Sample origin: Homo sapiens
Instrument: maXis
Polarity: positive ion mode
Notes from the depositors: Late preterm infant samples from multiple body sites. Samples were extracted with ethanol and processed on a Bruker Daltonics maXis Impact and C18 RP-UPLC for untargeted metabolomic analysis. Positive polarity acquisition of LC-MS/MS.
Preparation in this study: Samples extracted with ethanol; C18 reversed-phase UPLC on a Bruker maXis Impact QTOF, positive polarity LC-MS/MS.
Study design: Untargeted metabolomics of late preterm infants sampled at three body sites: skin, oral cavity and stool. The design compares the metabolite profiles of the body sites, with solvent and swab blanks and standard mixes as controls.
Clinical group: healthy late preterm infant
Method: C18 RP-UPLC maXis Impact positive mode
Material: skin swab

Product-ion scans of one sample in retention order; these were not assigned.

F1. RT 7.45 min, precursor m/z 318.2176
| m/e | INTENSITY |
| ---: | ---: |
| 105.0372 | 128 |
| 106.0408 | 48 |
| 145.0236 | 82 |
| 149.0657 | 116 |
| 150.0711 | 151 |
| 161.0706 | 151 |
| 163.0336 | 133 |
| 181.0475 | 140 |
| 183.0854 | 94 |
| 189.0472 | 71 |
| 205.0977 | 100 |
| 207.0618 | 287 |
| 225.0730 | 62 |
| 227.1109 | 97 |
| 233.0792 | 187 |
| 251.0895 | 264 |
| 277.1084 | 192 |
| 278.1087 | 63 |
| 296.2032 | 111 |
| 296.7061 | 47 |
| 301.2180 | 38 |
| 318.2194 | 1000 |

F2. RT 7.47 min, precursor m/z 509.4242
| m/e | INTENSITY |
| ---: | ---: |
| 71.0877 | 102 |
| 85.1034 | 154 |
| 89.0621 | 645 |
| 90.0670 | 46 |
| 97.1040 | 53 |
| 99.1200 | 41 |
| 111.1215 | 54 |
| 127.1544 | 66 |
| 133.0903 | 1000 |
| 134.0936 | 87 |
| 177.1194 | 328 |
| 178.1232 | 42 |
| 183.2178 | 66 |
| 205.0997 | 51 |
| 221.1470 | 52 |
| 239.1601 | 65 |
| 274.1927 | 83 |
| 283.1848 | 66 |
| 296.2044 | 851 |
| 296.7046 | 233 |
| 327.2134 | 113 |
| 507.3291 | 105 |

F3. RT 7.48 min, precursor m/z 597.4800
| m/e | INTENSITY |
| ---: | ---: |
| 71.0868 | 66 |
| 85.1039 | 137 |
| 89.0623 | 686 |
| 99.1208 | 75 |
| 111.1200 | 43 |
| 113.1346 | 91 |
| 117.0944 | 70 |
| 127.1530 | 93 |
| 133.0910 | 1000 |
| 134.0950 | 86 |
| 141.1692 | 46 |
| 177.1188 | 400 |
| 183.2193 | 155 |
| 221.1466 | 54 |
| 318.2161 | 58 |
| 362.2455 | 53 |
| 371.2427 | 65 |
| 384.2593 | 408 |
| 384.7609 | 148 |
| 385.2639 | 52 |
| 415.2703 | 71 |
| 594.4137 | 51 |

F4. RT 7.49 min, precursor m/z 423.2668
| m/e | INTENSITY |
| ---: | ---: |
| 89.0624 | 23 |
| 106.9935 | 10 |
| 133.0904 | 18 |
| 134.9889 | 114 |
| 153.0005 | 505 |
| 154.0049 | 16 |
| 162.9854 | 358 |
| 163.9884 | 17 |
| 171.0123 | 14 |
| 180.9965 | 1000 |
| 182.0004 | 45 |
| 183.0016 | 14 |
| 199.0079 | 169 |
| 237.0613 | 42 |
| 255.0731 | 13 |
| 311.1342 | 13 |

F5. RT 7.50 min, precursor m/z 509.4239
| m/e | INTENSITY |
| ---: | ---: |
| 71.0898 | 81 |
| 85.1038 | 171 |
| 89.0622 | 1000 |
| 111.1187 | 47 |
| 113.1343 | 53 |
| 127.1523 | 58 |
| 133.0900 | 954 |
| 134.0956 | 92 |
| 141.1689 | 56 |
| 177.1185 | 410 |
| 183.2181 | 75 |
| 195.1306 | 48 |
| 221.1482 | 49 |
| 239.1555 | 58 |
| 274.1890 | 201 |
| 283.1873 | 96 |
| 296.2055 | 462 |
| 296.7060 | 138 |
| 327.2170 | 69 |
| 441.1793 | 45 |
| 475.2892 | 64 |
| 507.3270 | 91 |

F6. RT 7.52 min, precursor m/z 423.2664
| m/e | INTENSITY |
| ---: | ---: |
| 85.1034 | 13 |
| 89.0624 | 37 |
| 133.0903 | 33 |
| 134.9887 | 110 |
| 153.0004 | 507 |
| 154.0037 | 16 |
| 162.9848 | 356 |
| 163.9886 | 17 |
| 171.0115 | 14 |
| 180.9965 | 1000 |
| 181.9998 | 50 |
| 183.0009 | 15 |
| 199.0076 | 157 |
| 237.0607 | 35 |
| 255.0719 | 13 |
| 311.1357 | 13 |

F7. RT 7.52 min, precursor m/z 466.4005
| m/e | INTENSITY |
| ---: | ---: |
| 71.0867 | 94 |
| 85.1028 | 201 |
| 89.0623 | 795 |
| 90.0677 | 38 |
| 107.0739 | 39 |
| 113.1348 | 43 |
| 117.0947 | 39 |
| 133.0911 | 1000 |
| 134.0918 | 39 |
| 153.0007 | 64 |
| 162.9854 | 60 |
| 177.1202 | 200 |
| 180.9964 | 220 |
| 183.2191 | 44 |
| 195.1290 | 41 |
| 199.0104 | 54 |
| 221.1514 | 36 |
| 239.1571 | 82 |
| 252.1756 | 108 |
| 283.1840 | 121 |
| 284.1856 | 38 |
| 399.3415 | 67 |

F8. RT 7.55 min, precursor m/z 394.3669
| m/e | INTENSITY |
| ---: | ---: |
| 85.1039 | 118 |
| 89.0617 | 605 |
| 107.0748 | 151 |
| 133.0898 | 1000 |
| 151.0994 | 235 |
| 195.1298 | 513 |
| 377.3433 | 118 |
| 391.7683 | 228 |

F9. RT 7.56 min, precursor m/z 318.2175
| m/e | INTENSITY |
| ---: | ---: |
| 105.0357 | 85 |
| 106.0415 | 72 |
| 139.0568 | 39 |
| 148.0614 | 38 |
| 149.0651 | 220 |
| 150.0670 | 185 |
| 161.0685 | 91 |
| 163.0337 | 73 |
| 181.0445 | 157 |
| 183.0818 | 127 |
| 189.0535 | 116 |
| 205.0993 | 91 |
| 207.0624 | 225 |
| 221.0875 | 35 |
| 225.0746 | 91 |
| 227.1130 | 135 |
| 233.0771 | 249 |
| 251.0882 | 365 |
| 277.1060 | 151 |
| 295.1115 | 44 |
| 296.2039 | 140 |
| 318.2174 | 1000 |

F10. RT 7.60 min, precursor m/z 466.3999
| m/e | INTENSITY |
| ---: | ---: |
| 71.0878 | 123 |
| 85.1038 | 198 |
| 86.1063 | 42 |
| 89.0619 | 946 |
| 90.0643 | 53 |
| 97.1035 | 43 |
| 99.1194 | 108 |
| 113.1331 | 45 |
| 117.0956 | 73 |
| 127.1510 | 67 |
| 133.0901 | 1000 |
| 134.0933 | 39 |
| 151.1028 | 48 |
| 162.9807 | 51 |
| 177.1194 | 329 |
| 180.9966 | 177 |
| 183.2157 | 45 |
| 195.1305 | 57 |
| 230.1605 | 41 |
| 239.1575 | 77 |
| 252.1788 | 75 |
| 283.1832 | 141 |

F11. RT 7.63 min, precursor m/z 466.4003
| m/e | INTENSITY |
| ---: | ---: |
| 71.0863 | 86 |
| 85.1031 | 190 |
| 89.0624 | 983 |
| 90.0642 | 57 |
| 91.0762 | 40 |
| 97.1036 | 46 |
| 99.1206 | 39 |
| 107.0712 | 39 |
| 117.0951 | 46 |
| 133.0905 | 1000 |
| 134.0928 | 75 |
| 135.1181 | 50 |
| 151.1010 | 46 |
| 177.0868 | 37 |
| 177.1175 | 268 |
| 180.9957 | 83 |
| 183.2163 | 60 |
| 195.1264 | 87 |
| 239.1584 | 111 |
| 277.1108 | 41 |
| 283.1841 | 176 |
| 431.2560 | 55 |

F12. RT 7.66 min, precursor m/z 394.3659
| m/e | INTENSITY |
| ---: | ---: |
| 85.1026 | 333 |
| 89.0618 | 939 |
| 121.1100 | 169 |
| 133.0908 | 934 |
| 147.1184 | 163 |
| 151.0993 | 384 |
| 177.1231 | 162 |
| 195.1293 | 1000 |
| 207.0233 | 154 |
| 391.7685 | 148 |

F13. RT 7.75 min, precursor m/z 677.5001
| m/e | INTENSITY |
| ---: | ---: |
| 337.1156 | 82 |
| 338.1214 | 16 |
| 365.1472 | 168 |
| 366.1490 | 27 |
| 675.4560 | 7 |
| 677.5012 | 1000 |

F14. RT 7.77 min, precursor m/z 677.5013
| m/e | INTENSITY |
| ---: | ---: |
| 337.1151 | 86 |
| 338.1197 | 15 |
| 365.1477 | 161 |
| 366.1500 | 28 |
| 631.4095 | 6 |
| 675.4766 | 10 |
| 677.5013 | 1000 |

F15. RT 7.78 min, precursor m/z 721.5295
| m/e | INTENSITY |
| ---: | ---: |
| 355.2982 | 5 |
| 718.4999 | 7 |
| 719.5057 | 7 |
| 721.5294 | 1000 |

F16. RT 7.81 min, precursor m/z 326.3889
| m/e | INTENSITY |
| ---: | ---: |
| 184.2113 | 35 |
| 186.2279 | 202 |
| 187.2314 | 50 |
| 251.0841 | 30 |
| 326.3875 | 1000 |

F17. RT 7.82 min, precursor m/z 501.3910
| m/e | INTENSITY |
| ---: | ---: |
| 499.3202 | 8 |
| 499.3902 | 151 |
| 501.3907 | 1000 |

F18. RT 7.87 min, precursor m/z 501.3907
| m/e | INTENSITY |
| ---: | ---: |
| 499.3890 | 140 |
| 501.3904 | 1000 |

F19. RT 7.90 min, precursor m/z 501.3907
| m/e | INTENSITY |
| ---: | ---: |
| 154.0906 | 6 |
| 433.2016 | 5 |
| 498.3809 | 6 |
| 499.3899 | 194 |
| 501.3905 | 1000 |

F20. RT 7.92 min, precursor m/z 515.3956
| m/e | INTENSITY |
| ---: | ---: |
| 135.1222 | 15 |
| 397.2850 | 40 |
| 398.2837 | 15 |
| 399.2962 | 93 |
| 400.3002 | 30 |
| 441.3162 | 16 |
| 457.3510 | 54 |
| 483.3582 | 14 |
| 497.3722 | 15 |
| 512.3624 | 26 |
| 513.3003 | 16 |
| 513.3708 | 194 |
| 515.4019 | 1000 |

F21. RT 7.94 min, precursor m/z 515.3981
| m/e | INTENSITY |
| ---: | ---: |
| 109.1020 | 21 |
| 233.0870 | 16 |
| 397.2789 | 56 |
| 399.3021 | 69 |
| 400.3085 | 33 |
| 415.2957 | 24 |
| 441.3152 | 24 |
| 455.3183 | 17 |
| 457.3438 | 43 |
| 483.3621 | 20 |
| 495.3527 | 17 |
| 513.3688 | 208 |
| 515.4011 | 1000 |

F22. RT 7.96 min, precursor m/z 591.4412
| m/e | INTENSITY |
| ---: | ---: |
| 393.3615 | 21 |
| 411.3738 | 1000 |
| 412.3777 | 312 |
| 413.3812 | 47 |
| 429.3850 | 42 |
| 430.3856 | 15 |
| 589.4447 | 443 |

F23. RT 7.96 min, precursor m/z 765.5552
| m/e | INTENSITY |
| ---: | ---: |
| 89.0615 | 11 |
| 133.0895 | 12 |
| 337.1122 | 24 |
| 338.1161 | 8 |
| 449.3153 | 177 |
| 450.3207 | 61 |
| 451.2801 | 75 |
| 452.2849 | 31 |
| 453.2840 | 10 |
| 762.5385 | 15 |
| 763.5284 | 11 |
| 765.5544 | 1000 |

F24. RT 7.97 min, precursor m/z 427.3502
| m/e | INTENSITY |
| ---: | ---: |
| 125.0992 | 30 |
| 145.1074 | 24 |
| 179.0778 | 27 |
| 185.1370 | 37 |
| 225.0799 | 30 |
| 243.1790 | 31 |
| 273.2303 | 28 |
| 311.3021 | 27 |
| 381.3254 | 177 |
| 382.3278 | 31 |
| 427.3484 | 1000 |

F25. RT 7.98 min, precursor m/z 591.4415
| m/e | INTENSITY |
| ---: | ---: |
| 157.1067 | 11 |
| 393.3627 | 18 |
| 411.3731 | 1000 |
| 412.3772 | 322 |
| 413.3793 | 49 |
| 429.3843 | 35 |
| 430.3896 | 13 |
| 589.4441 | 237 |

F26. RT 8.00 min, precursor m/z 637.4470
| m/e | INTENSITY |
| ---: | ---: |
| 337.1151 | 18 |
| 633.4707 | 88 |
| 634.3306 | 16 |
| 634.4764 | 1000 |
| 635.4789 | 259 |
| 637.4465 | 743 |

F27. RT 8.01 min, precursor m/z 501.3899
| m/e | INTENSITY |
| ---: | ---: |
| 337.1685 | 8 |
| 433.2003 | 8 |
| 499.2572 | 6 |
| 499.3880 | 431 |
| 501.3891 | 1000 |

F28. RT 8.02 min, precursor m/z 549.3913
| m/e | INTENSITY |
| ---: | ---: |
| 337.1177 | 30 |
| 381.2076 | 13 |
| 545.4402 | 9 |
| 546.4211 | 189 |
| 546.5008 | 10 |
| 547.3831 | 41 |
| 547.4197 | 71 |
| 549.3907 | 1000 |

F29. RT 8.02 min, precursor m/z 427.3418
| m/e | INTENSITY |
| ---: | ---: |
| 109.1046 | 407 |
| 135.1186 | 422 |
| 147.1220 | 422 |
| 163.1507 | 373 |
| 185.1359 | 412 |
| 340.2898 | 603 |
| 381.3239 | 1000 |
| 382.3310 | 657 |
| 409.3318 | 382 |
| 409.3565 | 608 |

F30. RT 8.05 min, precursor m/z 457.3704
| m/e | INTENSITY |
| ---: | ---: |
| 109.1033 | 33 |
| 119.0895 | 28 |
| 121.1030 | 37 |
| 133.1031 | 37 |
| 135.1191 | 48 |
| 147.1223 | 24 |
| 149.1362 | 37 |
| 161.1352 | 25 |
| 173.1386 | 30 |
| 175.1538 | 59 |
| 193.1648 | 40 |
| 215.1513 | 58 |
| 283.2089 | 25 |
| 403.3465 | 54 |
| 421.3593 | 445 |
| 422.3623 | 166 |
| 423.3677 | 31 |
| 437.3541 | 157 |
| 438.3512 | 38 |
| 439.3700 | 113 |
| 440.3717 | 65 |
| 455.3631 | 1000 |

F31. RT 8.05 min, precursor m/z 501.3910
| m/e | INTENSITY |
| ---: | ---: |
| 121.0690 | 12 |
| 289.2570 | 9 |
| 415.2015 | 13 |
| 498.2880 | 10 |
| 498.3776 | 32 |
| 499.3878 | 524 |
| 501.3891 | 1000 |

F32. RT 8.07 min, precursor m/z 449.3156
| m/e | INTENSITY |
| ---: | ---: |
| 449.2407 | 26 |
| 449.3143 | 1000 |

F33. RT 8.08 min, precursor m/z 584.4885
| m/e | INTENSITY |
| ---: | ---: |
| 89.0625 | 688 |
| 133.0907 | 1000 |
| 177.1113 | 529 |
| 197.2328 | 361 |
| 395.2100 | 377 |
| 571.4451 | 349 |
| 581.3778 | 471 |
| 581.4246 | 566 |
| 582.3861 | 709 |

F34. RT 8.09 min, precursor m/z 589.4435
| m/e | INTENSITY |
| ---: | ---: |
| 81.0700 | 11 |
| 133.0908 | 12 |
| 157.1047 | 14 |
| 333.2812 | 9 |
| 393.3613 | 24 |
| 403.2437 | 11 |
| 411.3729 | 845 |
| 412.3748 | 188 |
| 413.3792 | 14 |
| 429.3849 | 21 |
| 587.3630 | 10 |
| 587.4377 | 18 |
| 589.4442 | 1000 |

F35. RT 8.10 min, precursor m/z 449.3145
| m/e | INTENSITY |
| ---: | ---: |
| 109.1025 | 43 |
| 133.0870 | 50 |
| 447.3113 | 52 |
| 449.3163 | 1000 |

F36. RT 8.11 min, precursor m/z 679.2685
| m/e | INTENSITY |
| ---: | ---: |
| 158.0859 | 15 |
| 176.0996 | 12 |
| 337.1143 | 521 |
| 338.1181 | 120 |
| 365.0723 | 14 |
| 365.1456 | 1000 |
| 366.1478 | 202 |
| 367.1483 | 22 |
| 514.4235 | 55 |
| 515.4247 | 14 |
| 675.4758 | 14 |
| 676.4359 | 18 |
| 677.4993 | 915 |

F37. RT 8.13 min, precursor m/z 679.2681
| m/e | INTENSITY |
| ---: | ---: |
| 337.1132 | 459 |
| 338.1171 | 102 |
| 365.1461 | 1000 |
| 366.1508 | 227 |
| 367.1575 | 21 |
| 369.2856 | 14 |
| 514.4268 | 39 |
| 515.4250 | 15 |
| 676.4225 | 16 |
| 677.2361 | 13 |
| 677.4984 | 668 |

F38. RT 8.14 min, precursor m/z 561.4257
| m/e | INTENSITY |
| ---: | ---: |
| 117.0948 | 59 |
| 175.1380 | 94 |
| 207.1428 | 52 |
| 233.1810 | 45 |
| 249.1522 | 83 |
| 251.1327 | 49 |
| 335.2264 | 70 |
| 337.1033 | 70 |
| 558.4219 | 51 |
| 559.3966 | 1000 |

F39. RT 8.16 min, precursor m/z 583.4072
| m/e | INTENSITY |
| ---: | ---: |
| 89.0599 | 18 |
| 133.0896 | 25 |
| 227.1358 | 17 |
| 305.0649 | 15 |
| 558.0314 | 18 |
| 567.4625 | 18 |
| 580.4011 | 31 |
| 580.8978 | 17 |
| 581.4293 | 52 |
| 583.4091 | 1000 |

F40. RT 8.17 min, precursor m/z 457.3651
| m/e | INTENSITY |
| ---: | ---: |
| 109.1036 | 29 |
| 121.1055 | 20 |
| 123.1194 | 21 |
| 133.1065 | 20 |
| 135.1234 | 22 |
| 137.1347 | 17 |
| 145.1041 | 17 |
| 147.1189 | 20 |
| 151.1525 | 18 |
| 175.1512 | 26 |
| 187.1528 | 24 |
| 215.1513 | 20 |
| 233.1977 | 17 |
| 421.3553 | 70 |
| 422.3595 | 27 |
| 437.3522 | 70 |
| 438.3483 | 27 |
| 439.3655 | 40 |
| 440.3611 | 19 |
| 441.3575 | 16 |
| 455.3615 | 250 |
| 457.3608 | 1000 |

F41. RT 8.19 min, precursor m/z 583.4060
| m/e | INTENSITY |
| ---: | ---: |
| 152.9957 | 20 |
| 180.9962 | 103 |
| 182.0000 | 30 |
| 199.0083 | 23 |
| 216.9997 | 20 |
| 219.0163 | 24 |
| 235.0069 | 112 |
| 236.0101 | 63 |
| 244.9906 | 57 |
| 245.9929 | 26 |
| 263.0010 | 209 |
| 264.0050 | 103 |
| 265.0074 | 58 |
| 319.0695 | 25 |
| 581.4235 | 83 |
| 583.4047 | 1000 |

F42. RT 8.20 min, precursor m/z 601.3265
| m/e | INTENSITY |
| ---: | ---: |
| 177.0331 | 29 |
| 179.0724 | 117 |
| 180.0763 | 15 |
| 259.0405 | 143 |
| 260.0448 | 18 |
| 315.1049 | 363 |
| 316.1094 | 59 |
| 427.1945 | 18 |
| 443.1933 | 33 |
| 445.2068 | 19 |
| 471.1865 | 99 |
| 472.1896 | 22 |
| 499.2564 | 122 |
| 500.2581 | 25 |
| 501.2702 | 54 |
| 502.2744 | 15 |
| 527.2504 | 159 |
| 528.2535 | 46 |
| 545.2614 | 155 |
| 546.2665 | 48 |
| 599.4234 | 27 |
| 601.3254 | 1000 |

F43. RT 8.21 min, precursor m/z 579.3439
| m/e | INTENSITY |
| ---: | ---: |
| 152.9983 | 77 |
| 162.9834 | 86 |
| 180.9942 | 498 |
| 191.0141 | 27 |
| 199.0050 | 82 |
| 216.9960 | 76 |
| 219.0109 | 91 |
| 235.0054 | 387 |
| 236.0089 | 34 |
| 237.0575 | 92 |
| 244.9904 | 211 |
| 263.0017 | 1000 |
| 264.0045 | 111 |
| 281.0122 | 35 |
| 291.0690 | 44 |
| 293.1228 | 40 |
| 319.0660 | 178 |
| 320.0665 | 30 |
| 337.0740 | 36 |
| 375.1325 | 49 |
| 393.1424 | 74 |
| 449.2044 | 89 |

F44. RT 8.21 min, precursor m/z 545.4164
| m/e | INTENSITY |
| ---: | ---: |
| 95.0885 | 25 |
| 337.1169 | 45 |
| 338.1105 | 28 |
| 543.3702 | 25 |
| 545.4141 | 1000 |

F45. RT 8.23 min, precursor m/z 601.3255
| m/e | INTENSITY |
| ---: | ---: |
| 177.0329 | 28 |
| 179.0724 | 109 |
| 215.0492 | 13 |
| 259.0406 | 149 |
| 315.1044 | 377 |
| 316.1100 | 55 |
| 397.1122 | 14 |
| 415.1227 | 14 |
| 427.1967 | 14 |
| 443.1923 | 40 |
| 445.2046 | 17 |
| 471.1872 | 85 |
| 472.1900 | 23 |
| 499.2556 | 116 |
| 500.2587 | 25 |
| 501.2722 | 43 |
| 502.2761 | 14 |
| 527.2515 | 151 |
| 528.2532 | 40 |
| 545.2609 | 163 |
| 546.2646 | 49 |
| 601.3260 | 1000 |

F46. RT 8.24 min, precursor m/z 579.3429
| m/e | INTENSITY |
| ---: | ---: |
| 152.9987 | 74 |
| 162.9825 | 72 |
| 180.9943 | 451 |
| 191.0164 | 32 |
| 199.0054 | 95 |
| 216.9944 | 76 |
| 219.0110 | 70 |
| 235.0062 | 352 |
| 236.0103 | 31 |
| 237.0585 | 76 |
| 244.9912 | 207 |
| 263.0015 | 1000 |
| 264.0055 | 97 |
| 275.0746 | 30 |
| 281.0124 | 36 |
| 291.0692 | 33 |
| 293.1221 | 37 |
| 319.0659 | 158 |
| 337.0786 | 34 |
| 375.1285 | 52 |
| 393.1414 | 57 |
| 449.2041 | 92 |

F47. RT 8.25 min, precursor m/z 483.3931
| m/e | INTENSITY |
| ---: | ---: |
| 82.0645 | 55 |
| 425.2196 | 97 |
| 463.3213 | 59 |
| 481.2875 | 578 |
| 481.3735 | 188 |
| 483.3908 | 1000 |

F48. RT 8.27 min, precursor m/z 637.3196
| m/e | INTENSITY |
| ---: | ---: |
| 147.1199 | 53 |
| 189.1691 | 13 |
| 239.0529 | 41 |
| 260.9984 | 10 |
| 295.1123 | 13 |
| 337.0316 | 226 |
| 338.0355 | 25 |
| 393.0956 | 313 |
| 394.0981 | 52 |
| 411.1040 | 11 |
| 449.1594 | 15 |
| 469.1296 | 58 |
| 470.1332 | 12 |
| 525.1927 | 301 |
| 526.1965 | 84 |
| 527.1970 | 11 |
| 581.2560 | 1000 |
| 582.2599 | 333 |
| 583.2640 | 60 |
| 637.3203 | 432 |

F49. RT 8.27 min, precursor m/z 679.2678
| m/e | INTENSITY |
| ---: | ---: |
| 147.1201 | 32 |
| 239.0503 | 21 |
| 337.0313 | 133 |
| 337.1120 | 410 |
| 338.1146 | 73 |
| 339.1274 | 20 |
| 365.1448 | 774 |
| 366.1479 | 173 |
| 367.1522 | 35 |
| 393.0940 | 239 |
| 449.1663 | 22 |
| 469.1283 | 35 |
| 525.1915 | 215 |
| 526.1929 | 86 |
| 581.2576 | 1000 |
| 582.2590 | 284 |
| 583.2638 | 91 |
| 637.3206 | 748 |
| 638.3256 | 310 |
| 639.3260 | 67 |
| 676.4717 | 20 |
| 677.4253 | 29 |

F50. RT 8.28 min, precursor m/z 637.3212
| m/e | INTENSITY |
| ---: | ---: |
| 147.1209 | 80 |
| 189.1677 | 13 |
| 239.0529 | 40 |
| 260.9987 | 12 |
| 283.1184 | 10 |
| 295.1176 | 21 |
| 337.0318 | 280 |
| 338.0360 | 38 |
| 355.0435 | 12 |
| 393.0962 | 380 |
| 394.1006 | 66 |
| 395.0999 | 10 |
| 449.1616 | 17 |
| 469.1292 | 59 |
| 470.1341 | 20 |
| 525.1931 | 341 |
| 526.1957 | 103 |
| 527.1965 | 17 |
| 581.2565 | 1000 |
| 582.2607 | 333 |
| 583.2629 | 63 |
| 637.3201 | 367 |

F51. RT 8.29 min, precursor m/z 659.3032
| m/e | INTENSITY |
| ---: | ---: |
| 149.0621 | 11 |
| 391.1754 | 15 |
| 583.2554 | 9 |
| 639.3256 | 18 |
| 657.3829 | 14 |
| 657.4673 | 129 |
| 659.3035 | 1000 |

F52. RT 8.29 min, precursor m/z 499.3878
| m/e | INTENSITY |
| ---: | ---: |
| 381.2850 | 61 |
| 439.3253 | 29 |
| 497.2875 | 39 |
| 497.3712 | 337 |
| 499.3875 | 1000 |

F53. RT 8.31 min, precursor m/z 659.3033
| m/e | INTENSITY |
| ---: | ---: |
| 133.0907 | 32 |
| 136.0661 | 28 |
| 337.1129 | 27 |
| 583.2552 | 28 |
| 656.4632 | 33 |
| 657.4673 | 264 |
| 659.3033 | 1000 |

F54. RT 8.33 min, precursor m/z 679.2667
| m/e | INTENSITY |
| ---: | ---: |
| 337.0314 | 28 |
| 337.1117 | 436 |
| 338.1156 | 105 |
| 365.1454 | 1000 |
| 366.1480 | 199 |
| 367.1500 | 36 |
| 393.0907 | 48 |
| 525.1916 | 51 |
| 526.2033 | 22 |
| 581.2576 | 293 |
| 582.2597 | 77 |
| 583.2549 | 29 |
| 637.3191 | 243 |
| 638.3198 | 90 |
| 639.3322 | 17 |
| 675.4769 | 68 |
| 676.3998 | 37 |
| 676.4819 | 205 |
| 677.4688 | 59 |

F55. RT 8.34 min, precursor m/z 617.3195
| m/e | INTENSITY |
| ---: | ---: |
| 259.0384 | 112 |
| 269.1445 | 222 |
| 315.1054 | 369 |
| 316.1083 | 74 |
| 331.0994 | 90 |
| 333.1169 | 81 |
| 389.1831 | 126 |
| 393.9791 | 135 |
| 415.9822 | 90 |
| 455.9984 | 128 |
| 476.0074 | 184 |
| 478.0035 | 212 |
| 487.1812 | 68 |
| 540.0193 | 655 |
| 543.2507 | 79 |
| 558.0320 | 201 |
| 561.2614 | 133 |
| 613.4418 | 66 |
| 613.9336 | 147 |
| 614.4451 | 220 |
| 615.4518 | 152 |
| 617.3187 | 1000 |

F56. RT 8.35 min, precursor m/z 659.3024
| m/e | INTENSITY |
| ---: | ---: |
| 656.4290 | 30 |
| 657.4703 | 349 |
| 659.3007 | 1000 |

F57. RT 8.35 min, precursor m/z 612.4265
| m/e | INTENSITY |
| ---: | ---: |
| 143.0387 | 17 |
| 180.9930 | 15 |
| 265.1278 | 18 |
| 269.1391 | 35 |
| 277.2255 | 18 |
| 283.2692 | 67 |
| 315.1015 | 35 |
| 331.1012 | 16 |
| 561.2679 | 15 |
| 609.3364 | 24 |
| 609.4151 | 56 |
| 609.9184 | 33 |
| 610.4222 | 30 |
| 612.4249 | 1000 |

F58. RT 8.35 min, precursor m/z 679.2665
| m/e | INTENSITY |
| ---: | ---: |
| 337.0340 | 32 |
| 337.1128 | 447 |
| 338.1162 | 93 |
| 365.0615 | 15 |
| 365.1447 | 1000 |
| 366.1479 | 199 |
| 367.1531 | 35 |
| 393.0945 | 51 |
| 394.0994 | 17 |
| 525.1910 | 62 |
| 526.2020 | 15 |
| 581.1862 | 18 |
| 581.2562 | 253 |
| 582.2639 | 69 |
| 583.2601 | 16 |
| 637.3177 | 186 |
| 638.3259 | 62 |
| 639.3301 | 19 |
| 675.4792 | 29 |
| 676.4798 | 51 |
| 677.4796 | 42 |

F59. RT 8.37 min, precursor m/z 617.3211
| m/e | INTENSITY |
| ---: | ---: |
| 179.0716 | 110 |
| 259.0421 | 110 |
| 269.1416 | 159 |
| 275.0380 | 60 |
| 315.1033 | 308 |
| 331.9608 | 65 |
| 389.1777 | 150 |
| 393.9799 | 106 |
| 413.9890 | 79 |
| 415.9824 | 60 |
| 455.9984 | 96 |
| 476.0021 | 123 |
| 477.9997 | 142 |
| 487.1848 | 68 |
| 540.0183 | 574 |
| 543.2458 | 88 |
| 558.0278 | 170 |
| 561.2569 | 129 |
| 613.9292 | 77 |
| 614.4446 | 130 |
| 615.4509 | 123 |
| 617.3201 | 1000 |

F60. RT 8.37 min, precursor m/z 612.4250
| m/e | INTENSITY |
| ---: | ---: |
| 179.0713 | 16 |
| 180.9960 | 21 |
| 269.1375 | 17 |
| 275.0342 | 12 |
| 283.2688 | 13 |
| 315.1104 | 25 |
| 389.1775 | 23 |
| 389.2501 | 17 |
| 431.1266 | 11 |
| 543.2557 | 20 |
| 561.2537 | 26 |
| 609.3513 | 28 |
| 609.4241 | 55 |
| 609.8816 | 17 |
| 610.3648 | 19 |
| 610.4150 | 14 |
| 610.4635 | 12 |
| 612.4277 | 1000 |
